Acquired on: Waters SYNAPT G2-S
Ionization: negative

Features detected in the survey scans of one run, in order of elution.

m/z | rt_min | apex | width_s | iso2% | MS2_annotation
201.113 | 3.34 | 2.1e3 | 20 | - |
393.119 | 3.34 | 1.8e3 | 40 | - |
181.087 | 3.34 | 1.4e3 | 25 | - |
287.150 | 3.34 | 1.3e3 | 36 | - |
183.103 | 3.34 | 1.2e3 | 36 | - |
445.172 | 3.34 | 1.1e3 | 33 | - |
267.134 | 3.40 | 6.7e3 | 12 | - |
369.118 | 3.40 | 3.1e3 | 20 | - |
185.119 | 3.40 | 1.9e3 | 16 | - |
429.135 | 3.40 | 1.8e3 | 16 | - |
285.133 | 3.40 | 1.7e3 | 16 | - |
343.139 | 3.45 | 5.0e4 | 15 | - |
439.160 | 3.45 | 2.1e4 | 15 | - |
363.165 | 3.45 | 2.1e4 | 12 | - |
477.176 | 3.45 | 1.0e4 | 15 | - |
411.127 | 3.45 | 5.0e3 | 25 | - |
135.045 | 3.45 | 3.6e3 | 12 | - |
431.152 | 3.45 | 2.2e3 | 12 | - |
403.160 | 3.53 | 1.0e4 | 12 | - |
481.131 | 3.53 | 3.6e3 | 36 | - |
425.142 | 3.53 | 3.4e3 | 15 | - |
449.201 | 3.53 | 3.1e3 | 25 | - |
283.118 | 3.53 | 2.8e3 | 16 | - |
453.176 | 3.53 | 2.1e3 | 16 | - |
297.043 | 3.53 | 1.4e3 | 16 | - |
361.149 | 3.59 | 1.7e4 | 16 | - |
197.082 | 3.59 | 1.3e4 | 20 | - |
219.064 | 3.59 | 9.3e3 | 16 | - |
383.132 | 3.59 | 5.6e3 | 16 | - |
153.092 | 3.59 | 3.8e3 | 16 | - |
191.071 | 3.59 | 1.6e3 | 21 | - |
287.051 | 3.59 | 1.5e3 | 20 | - |
451.122 | 3.59 | 1.3e3 | 21 | - |
269.139 | 3.59 | 1.1e3 | 28 | - |
371.096 | 3.59 | 1.0e3 | 36 | - |
269.150 | 3.67 | 8.6e3 | 28 | - |
425.180 | 3.67 | 3.4e3 | 16 | - |
273.007 | 3.67 | 3.0e3 | 16 | - |
455.188 | 3.67 | 2.3e3 | 16 | - |
347.170 | 3.67 | 2.0e3 | 23 | - |
385.149 | 3.67 | 1.5e3 | 16 | - |
243.124 | 3.73 | 7.6e3 | 16 | - |
207.064 | 3.73 | 4.4e3 | 20 | - |
257.150 | 3.73 | 4.0e3 | 23 | - |
265.106 | 3.73 | 3.0e3 | 25 | - |
313.092 | 3.81 | 5.3e3 | 36 | - |
222.974 | 3.81 | 1.5e3 | 16 | - |
381.117 | 3.81 | 1.5e3 | 20 | - |
281.032 | 3.81 | 1.3e3 | 33 | - |
229.017 | 3.86 | 8.7e3 | 12 | - |
385.167 | 3.86 | 6.5e3 | 20 | - |
193.050 | 3.86 | 6.2e3 | 16 | - | C10H9O4-
447.222 | 3.86 | 3.4e3 | 16 | - |
193.035 | 3.86 | 2.9e3 | 16 | - |
335.074 | 3.86 | 2.8e3 | 40 | - |
399.164 | 3.86 | 2.6e3 | 25 | - |
367.102 | 3.86 | 2.5e3 | 16 | - |
401.180 | 3.86 | 2.4e3 | 16 | - |
149.060 | 3.86 | 1.6e3 | 16 | - |
325.091 | 3.92 | 1.6e4 | 28 | - |
459.149 | 3.92 | 1.2e4 | 20 | - |
343.138 | 3.92 | 8.7e3 | 16 | - |
481.131 | 3.92 | 4.6e3 | 23 | - |
241.108 | 3.92 | 3.5e3 | 23 | - |
283.117 | 3.92 | 3.1e3 | 15 | - |
263.089 | 3.92 | 2.4e3 | 15 | - |
411.127 | 3.92 | 1.4e3 | 20 | - |
201.023 | 3.92 | 1.3e3 | 12 | - |
473.127 | 3.92 | 1.3e3 | 12 | - |
193.086 | 3.92 | 1.1e3 | 20 | - |
229.143 | 3.92 | 1.0e3 | 20 | - |
217.017 | 4.00 | 3.7e4 | 13 | - | C8H9O5S-
137.061 | 4.00 | 3.9e3 | 16 | - |
457.134 | 4.00 | 2.2e3 | 16 | - |
453.137 | 4.00 | 2.2e3 | 23 | - |
449.202 | 4.00 | 1.7e3 | 16 | - |
341.032 | 4.00 | 1.5e3 | 13 | - |
447.092 | 4.06 | 2.7e4 | 16 | - | C21H19O11-
359.134 | 4.06 | 1.6e4 | 16 | - |
175.025 | 4.06 | 1.1e4 | 20 | - |
183.103 | 4.06 | 1.0e4 | 16 | - |
425.144 | 4.06 | 8.9e3 | 20 | - |
427.121 | 4.06 | 2.6e3 | 20 | - |
242.997 | 4.06 | 2.2e3 | 16 | - |
389.217 | 4.06 | 1.9e3 | 12 | - |
355.140 | 4.06 | 1.8e3 | 35 | - |
297.043 | 4.14 | 1.5e3 | 13 | - |
469.074 | 4.20 | 1.4e4 | 13 | - |
383.170 | 4.20 | 3.9e3 | 25 | - |
265.108 | 4.20 | 2.8e3 | 23 | - |
401.181 | 4.20 | 1.6e3 | 16 | - |
187.098 | 4.27 | 3.7e4 | 15 | - |
209.079 | 4.27 | 2.1e4 | 15 | - | C9H14NaO4-
125.097 | 4.27 | 7.0e3 | 15 | - |
447.187 | 4.27 | 1.4e3 | 15 | - |
259.027 | 4.27 | 1.4e3 | 20 | - |
283.028 | 4.27 | 1.3e3 | 20 | - |
375.165 | 4.27 | 1.1e3 | 23 | - |
445.188 | 4.33 | 1.0e3 | 12 | - |
343.139 | 4.39 | 2.3e4 | 12 | - |
411.127 | 4.39 | 2.8e3 | 15 | - |
112.986 | 4.39 | 2.2e3 | 33 | - |
387.184 | 4.39 | 1.0e3 | 12 | - |
427.197 | 4.47 | 3.8e3 | 16 | - |
153.092 | 4.47 | 1.1e3 | 25 | - |
565.224 | 4.53 | 2.5e3 | 12 | - |
243.123 | 4.53 | 2.3e3 | 28 | - |
373.149 | 4.53 | 1.7e3 | 16 | - |
269.150 | 4.61 | 4.1e5 | 13 | 1 |
337.137 | 4.61 | 2.2e4 | 13 | - |
319.191 | 4.61 | 1.8e4 | 28 | - |
541.264 | 4.61 | 7.5e3 | 16 | - |
405.124 | 4.61 | 2.3e3 | 23 | - |
399.108 | 4.61 | 2.1e3 | 20 | - |
429.213 | 4.61 | 1.7e3 | 23 | - |
389.144 | 4.61 | 1.1e3 | 16 | - |
385.149 | 4.61 | 1.1e3 | 44 | - |
217.018 | 4.66 | 7.4e3 | 13 | - |
385.186 | 4.66 | 5.7e3 | 16 | - |
361.150 | 4.66 | 4.8e3 | 16 | - |
411.202 | 4.66 | 4.0e3 | 16 | - |
327.108 | 4.66 | 2.0e3 | 23 | - |
227.128 | 4.66 | 1.3e3 | 20 | - |
345.155 | 4.74 | 1.4e6 | 12 | 2 | C16H25O8-
413.142 | 4.74 | 6.7e4 | 16 | - |
405.176 | 4.74 | 2.7e4 | 20 | - |
481.129 | 4.74 | 5.9e3 | 20 | - |
429.114 | 4.74 | 5.9e3 | 12 | - |
403.114 | 4.74 | 2.2e3 | 36 | - |
475.112 | 4.74 | 2.1e3 | 36 | - |
549.117 | 4.74 | 1.9e3 | 20 | - |
399.184 | 4.74 | 1.6e3 | 20 | - |
465.109 | 4.74 | 1.6e3 | 25 | - |
445.079 | 4.74 | 1.5e3 | 33 | - |
497.100 | 4.74 | 1.4e3 | 12 | - |
285.134 | 4.74 | 1.4e3 | 28 | - |
445.208 | 4.74 | 1.4e3 | 15 | - |
389.091 | 4.80 | 2.2e4 | 25 | - |
174.956 | 4.86 | 4.3e3 | 101 | - |
427.158 | 4.86 | 4.1e3 | 32 | - |
363.166 | 4.86 | 1.6e3 | 15 | - |
361.187 | 4.86 | 1.6e3 | 20 | - |
267.124 | 4.86 | 1.4e3 | 15 | - |
248.960 | 4.86 | 1.2e3 | 84 | - |
130.966 | 4.94 | 1.9e3 | 96 | - |
345.156 | 4.99 | 4.8e5 | 16 | - |
413.143 | 4.99 | 4.3e4 | 16 | - |
229.018 | 4.99 | 1.1e4 | 12 | - | C9H9O5S-
509.239 | 4.99 | 7.4e3 | 16 | - |
481.130 | 4.99 | 5.1e3 | 16 | - |
429.112 | 4.99 | 4.6e3 | 16 | - |
444.073 | 4.99 | 3.2e3 | 25 | - |
549.117 | 4.99 | 2.7e3 | 21 | - |
149.061 | 4.99 | 1.8e3 | 20 | - |
383.171 | 4.99 | 1.7e3 | 23 | - |
405.112 | 4.99 | 1.1e3 | 25 | - |
425.181 | 5.13 | 8.5e3 | 13 | - |
513.233 | 5.13 | 3.2e3 | 33 | - |
243.124 | 5.21 | 6.3e3 | 15 | - |
265.106 | 5.21 | 4.1e3 | 15 | - |
387.166 | 5.21 | 2.4e3 | 15 | - |
413.165 | 5.21 | 1.9e3 | 12 | - |
199.134 | 5.21 | 1.8e3 | 15 | - |
385.187 | 5.21 | 1.5e3 | 12 | - |
477.104 | 5.27 | 1.9e5 | 16 | 4 | C22H21O12-
499.085 | 5.27 | 5.8e4 | 16 | 4 |
301.072 | 5.27 | 1.3e4 | 16 | - |
567.073 | 5.27 | 7.3e3 | 16 | - |
515.059 | 5.27 | 5.9e3 | 20 | - |
455.155 | 5.27 | 4.7e3 | 20 | - |
635.059 | 5.27 | 2.6e3 | 20 | - |
561.056 | 5.27 | 2.6e3 | 20 | - |
576.020 | 5.27 | 2.4e3 | 20 | - |
273.170 | 5.27 | 1.8e3 | 28 | - |
285.044 | 5.27 | 1.7e3 | 12 | - |
433.207 | 5.27 | 1.7e3 | 28 | - |
583.047 | 5.27 | 1.4e3 | 20 | - |
651.033 | 5.27 | 1.1e3 | 20 | - |
345.156 | 5.32 | 4.1e4 | 12 | - |
413.143 | 5.32 | 4.2e3 | 12 | - |
361.149 | 5.32 | 2.5e3 | 15 | - |
387.202 | 5.32 | 1.2e3 | 33 | - |
347.170 | 5.40 | 1.3e3 | 16 | - |
274.111 | 5.40 | 1.3e3 | 13 | - |
217.018 | 5.40 | 1.2e3 | 16 | - |
239.903 | 5.46 | 1.1e3 | 108 | - |
199.097 | 5.54 | 5.1e3 | 16 | - |
221.079 | 5.54 | 2.9e3 | 33 | - |
405.175 | 5.54 | 2.1e3 | 16 | - |
445.189 | 5.54 | 1.4e3 | 13 | - |
409.185 | 5.60 | 2.7e3 | 15 | - |
145.931 | 5.60 | 2.3e3 | 173 | - |
239.002 | 5.60 | 1.5e3 | 16 | - |
495.222 | 5.60 | 1.2e3 | 15 | - |
413.162 | 5.68 | 2.6e3 | 20 | - |
451.122 | 5.68 | 1.3e3 | 25 | - |
439.159 | 5.73 | 5.8e4 | 15 | - | C21H27O10-
461.140 | 5.73 | 2.1e4 | 15 | - |
407.190 | 5.73 | 2.9e3 | 25 | - |
473.144 | 5.73 | 2.5e3 | 12 | - |
